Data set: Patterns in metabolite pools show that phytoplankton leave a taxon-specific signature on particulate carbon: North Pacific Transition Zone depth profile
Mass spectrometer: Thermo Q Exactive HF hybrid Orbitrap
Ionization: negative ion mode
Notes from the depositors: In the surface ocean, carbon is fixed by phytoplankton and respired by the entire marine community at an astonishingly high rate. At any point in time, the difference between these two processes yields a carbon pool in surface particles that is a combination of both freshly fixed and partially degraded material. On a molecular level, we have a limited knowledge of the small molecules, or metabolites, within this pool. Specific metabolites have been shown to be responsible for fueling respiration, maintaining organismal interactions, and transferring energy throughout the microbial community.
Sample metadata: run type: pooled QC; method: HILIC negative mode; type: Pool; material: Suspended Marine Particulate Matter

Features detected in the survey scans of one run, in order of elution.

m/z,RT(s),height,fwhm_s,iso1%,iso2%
206.952,761,9.3e4,8,-,-
137.940,762,1.2e5,25,-,-
88.039,762,9.9e4,7,-,-
138.019,762,8.5e4,9,-,-
172.010,763,1.2e5,7,-,-
160.979,763,9.7e4,25,-,-
134.960,763,6.8e4,9,-,-
82.029,764,1.7e5,20,-,-
60.979,764,1.6e5,13,-,-
114.019,764,1.0e5,11,-,-
85.028,764,8.3e4,14,-,-
171.067,765,1.1e5,8,-,-
61.028,765,2.1e5,10,-,-
68.013,765,2.1e5,17,-,-
136.051,765,1.5e5,15,-,-
81.045,765,1.2e5,11,-,-
168.050,766,7.8e4,17,-,-
129.091,767,1.4e5,12,-,-
72.942,767,1.1e5,16,-,-
160.896,767,9.9e4,6,-,-
213.073,767,7.6e4,6,-,-
148.051,768,1.7e5,10,-,-
123.055,768,1.3e5,7,-,-
120.056,768,1.3e5,12,-,-
121.051,768,1.2e5,12,-,-
159.067,768,1.2e5,9,-,-
107.024,768,1.1e5,6,-,-
133.051,768,1.1e5,21,-,-
150.067,768,9.9e4,9,-,-
80.974,769,6.8e4,5,-,-
145.051,770,4.1e5,7,-,-
61.004,770,2.0e5,13,-,-
163.062,770,1.8e5,22,-,-
61.005,770,1.5e5,5,-,-
134.035,770,1.3e5,15,-,-
125.035,770,1.2e5,9,-,-
95.957,770,1.1e5,12,-,-
156.000,772,6.9e4,6,-,-
60.957,774,2.9e5,31,-,-
61.017,775,3.5e5,9,-,-
